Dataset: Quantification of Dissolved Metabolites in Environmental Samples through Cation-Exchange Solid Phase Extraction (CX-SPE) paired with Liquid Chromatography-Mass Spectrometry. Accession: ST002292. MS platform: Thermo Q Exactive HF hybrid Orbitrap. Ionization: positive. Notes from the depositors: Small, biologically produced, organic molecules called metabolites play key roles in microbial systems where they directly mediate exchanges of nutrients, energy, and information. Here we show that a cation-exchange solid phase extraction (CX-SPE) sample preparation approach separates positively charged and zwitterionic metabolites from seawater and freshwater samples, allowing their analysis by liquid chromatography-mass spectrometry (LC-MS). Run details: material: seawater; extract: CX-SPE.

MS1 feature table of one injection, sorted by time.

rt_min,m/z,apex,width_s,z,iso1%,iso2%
2.90,237.946,3.1e4,6,-,-,-
2.90,504.918,2.7e4,6,-,-,-
2.90,546.957,2.6e4,6,-,-,-
2.90,121.966,2.4e4,9,-,-,-
2.90,145.979,2.0e4,8,-,-,-
2.90,666.001,1.9e4,10,-,-,-
2.90,208.097,1.7e4,7,-,-,-
2.91,232.062,2.9e4,16,-,-,-
2.91,421.233,2.5e4,46,-,-,-
2.91,314.180,2.5e4,15,-,-,-
2.91,109.101,2.4e4,83,-,-,-
2.91,209.129,1.7e4,23,-,-,-
2.93,140.071,3.1e4,89,-,-,-
2.93,226.122,3.1e4,172,-,-,-
2.93,386.977,2.5e4,8,-,-,-
2.93,366.211,2.2e4,25,-,-,-
2.93,416.214,1.8e4,16,-,-,-
2.93,111.081,1.8e4,10,-,-,-
2.95,663.453,2.3e4,21,-,-,-
2.95,67.030,1.9e4,5,-,-,-
2.95,105.034,1.8e4,9,-,-,-
2.96,119.061,2.3e4,24,-,-,-
2.96,135.044,1.9e4,8,-,-,-
2.96,318.300,1.9e4,7,-,-,-
2.96,84.045,1.5e4,6,-,-,-
2.98,445.666,2.3e4,5,-,-,-
2.98,227.183,2.1e4,21,-,-,-
2.98,300.202,1.9e4,6,-,-,-
2.98,218.211,1.9e4,9,-,-,-
2.98,242.284,1.6e4,9,-,-,-
2.99,138.969,2.1e4,47,-,-,-
2.99,136.971,1.9e4,29,-,-,-
3.01,167.093,3.0e4,118,-,-,-
3.01,172.097,2.2e4,30,-,-,-
3.01,131.082,2.2e4,38,-,-,-
3.01,161.096,2.0e4,10,-,-,-
3.01,352.321,1.7e4,15,-,-,-
3.01,157.170,1.6e4,8,-,-,-
3.02,227.298,1.8e4,7,-,-,-
3.04,174.112,2.0e4,10,-,-,-
3.04,258.243,1.8e4,13,-,-,-
3.04,281.150,1.7e4,7,-,-,-
3.06,215.103,2.4e4,29,-,-,-
3.06,283.165,1.7e4,7,-,-,-
3.07,144.081,3.8e4,8,-,-,-
3.07,550.709,2.7e4,16,-,-,-
3.07,113.060,2.5e4,85,-,-,-
3.07,506.039,2.2e4,32,-,-,-
3.07,108.056,2.1e4,88,-,-,-
3.07,108.045,1.9e4,10,-,-,-
3.07,234.185,1.9e4,7,-,-,-
3.07,246.134,1.9e4,6,-,-,-
3.07,168.102,1.4e4,9,-,-,-
3.09,139.050,8.5e4,49,-,-,-
3.09,96.056,6.1e4,13,-,-,-
3.09,112.062,6.0e4,12,-,-,-
3.09,313.996,5.1e4,221,-,-,-
3.09,474.145,3.5e4,9,-,-,-
3.09,505.120,2.7e4,19,-,-,-
3.09,134.096,2.6e4,32,-,-,-
3.09,198.185,2.6e4,93,-,-,-
3.09,153.102,2.5e4,190,-,-,-
3.09,153.077,2.4e4,27,-,-,-
3.09,154.086,2.1e4,20,-,-,-
3.09,308.197,2.1e4,9,-,-,-
3.09,452.321,1.9e4,11,-,-,-
3.09,212.164,1.9e4,13,-,-,-
3.09,371.229,1.8e4,6,-,-,-
3.09,82.049,1.7e4,8,-,-,-
3.10,506.205,2.8e4,26,-,-,-
3.10,114.066,2.5e4,52,-,-,-
3.10,536.165,2.3e4,34,-,-,-
3.10,240.142,2.3e4,8,-,-,-
3.10,370.233,2.2e4,14,-,-,-
3.10,224.092,2.1e4,9,-,-,-
3.10,148.097,2.0e4,22,-,-,-
3.10,354.336,1.8e4,7,-,-,-
3.10,708.511,1.8e4,14,-,-,-
3.12,106.065,2.8e4,28,-,-,-
3.12,70.041,2.1e4,10,-,-,-
3.12,82.945,2.0e4,36,-,-,-
3.12,140.143,1.7e4,10,-,-,-
3.13,226.053,2.4e4,107,-,-,-
3.13,121.076,2.4e4,43,-,-,-
3.13,211.107,1.9e4,9,-,-,-
3.13,386.127,1.7e4,7,-,-,-
3.15,108.081,2.7e4,30,-,-,-
3.15,149.060,2.2e4,18,-,-,-
3.15,220.169,1.9e4,27,-,-,-
3.15,316.175,1.7e4,6,-,-,-
3.15,170.096,1.5e4,8,-,-,-
3.16,131.075,5.7e4,14,-,-,-
3.18,216.095,2.7e4,34,-,-,-
3.18,185.129,2.1e4,26,-,-,-
3.18,371.327,1.5e4,8,-,-,-
3.20,216.066,3.0e4,29,-,-,-
3.20,261.121,2.2e4,20,-,-,-
3.20,388.254,2.0e4,20,-,-,-
3.20,132.056,1.8e4,25,-,-,-
3.21,126.077,3.8e4,9,-,-,-
3.21,355.102,2.7e4,21,-,-,-
3.21,493.327,2.2e4,18,-,-,-
3.21,302.138,1.9e4,10,-,-,-
3.23,314.179,2.6e4,125,-,-,-
3.23,299.160,2.2e4,37,-,-,-
3.23,137.082,2.1e4,24,-,-,-
3.23,140.107,2.0e4,23,-,-,-
3.23,88.022,1.9e4,25,-,-,-
3.24,340.123,3.2e4,13,-,-,-
3.24,474.144,3.0e4,42,-,-,-
3.24,141.066,2.2e4,33,-,-,-
3.24,95.050,2.1e4,30,-,-,-
3.24,179.118,2.1e4,23,-,-,-
3.24,157.170,1.9e4,9,-,-,-
3.26,294.133,1.9e4,8,-,-,-
3.26,300.202,1.9e4,18,-,-,-
3.26,234.185,1.9e4,62,-,-,-
3.26,110.080,1.6e4,8,-,-,-
3.26,246.134,1.5e4,6,-,-,-
3.27,297.049,3.4e4,190,-,-,-
3.27,255.207,2.4e4,8,-,-,-
3.27,319.054,2.2e4,23,-,-,-
3.27,280.170,1.8e4,15,-,-,-
3.27,147.092,1.8e4,8,-,-,-
3.27,163.123,1.8e4,14,-,-,-
3.27,370.186,1.7e4,7,-,-,-
3.27,218.211,1.6e4,10,-,-,-
3.27,232.061,1.6e4,5,-,-,-
3.27,102.055,1.6e4,29,-,-,-
3.27,275.104,1.5e4,20,-,-,-
3.27,194.129,1.5e4,12,-,-,-
3.29,140.034,4.4e4,14,-,-,-
3.29,122.024,3.8e4,13,-,-,-
3.29,162.055,2.6e4,16,-,-,-
3.29,156.065,2.1e4,32,-,-,-
3.29,108.045,2.1e4,6,-,-,-
3.29,164.107,1.9e4,50,-,-,-
3.32,227.290,2.1e4,23,-,-,-
3.32,283.165,1.7e4,19,-,-,-
3.32,94.053,1.6e4,23,-,-,-
3.34,126.077,4.0e4,7,-,-,-
3.34,188.128,1.9e4,10,-,-,-
3.35,344.228,2.1e4,10,-,-,-
3.35,191.018,1.8e4,12,-,-,-
3.37,211.294,2.8e4,160,-,-,-
3.37,717.127,1.7e4,8,-,-,-
3.37,141.139,1.4e4,10,-,-,-
3.38,229.199,2.5e4,69,-,-,-
3.38,174.112,2.2e4,21,-,-,-
3.38,226.108,2.0e4,11,-,-,-
3.38,247.166,2.0e4,42,-,-,-
3.38,182.118,2.0e4,43,-,-,-
3.38,170.096,1.6e4,16,-,-,-
3.38,105.034,1.6e4,7,-,-,-
3.40,177.113,2.2e4,16,-,-,-
3.41,335.159,1.5e4,11,-,-,-
3.43,369.101,2.0e4,13,-,-,-
3.43,198.112,2.0e4,19,-,-,-
3.43,227.183,1.8e4,9,-,-,-
3.43,406.056,1.8e4,8,-,-,-
3.43,318.300,1.6e4,7,-,-,-
3.43,230.118,1.5e4,7,-,-,-
3.45,255.112,3.5e4,11,-,-,-
3.45,209.154,3.3e4,233,-,-,-
3.45,256.264,2.3e4,27,-,-,-
3.45,288.144,2.1e4,20,-,-,-
3.45,663.454,1.9e4,35,-,-,-
3.45,138.969,1.9e4,15,-,-,-
3.45,354.336,1.9e4,14,-,-,-
3.45,141.113,1.9e4,24,-,-,-
3.45,506.205,1.8e4,10,-,-,-
3.45,119.086,1.8e4,9,-,-,-
3.45,152.118,1.5e4,13,-,-,-
3.46,150.112,4.7e4,17,-,-,-
3.46,445.667,2.6e4,66,-,-,-
3.46,210.185,2.6e4,13,-,-,-
3.46,399.347,2.4e4,134,-,-,-
3.46,383.134,2.1e4,7,-,-,-
3.46,366.211,2.1e4,16,-,-,-
3.46,175.098,2.0e4,47,-,-,-
3.46,261.160,1.7e4,13,-,-,-
3.46,150.128,1.5e4,8,-,-,-
3.48,144.927,2.5e4,56,-,-,-
3.49,195.088,2.6e4,115,-,-,-
3.49,294.133,2.3e4,15,-,-,-
3.49,91.042,2.2e4,103,-,-,-
3.49,251.985,2.1e4,66,-,-,-
3.51,225.123,2.0e4,9,-,-,-
3.51,398.265,1.4e4,6,-,-,-
3.52,245.095,1.7e4,16,-,-,-
3.52,493.327,1.7e4,8,-,-,-
3.52,212.164,1.7e4,18,-,-,-
3.52,167.118,1.7e4,9,-,-,-
3.54,121.029,3.3e4,167,-,-,-
3.55,286.201,1.8e4,16,-,-,-
3.55,300.202,1.7e4,7,-,-,-
3.55,308.197,1.7e4,35,-,-,-
3.55,422.202,1.7e4,11,-,-,-
3.57,245.079,2.6e4,95,-,-,-
3.57,382.201,2.2e4,14,-,-,-
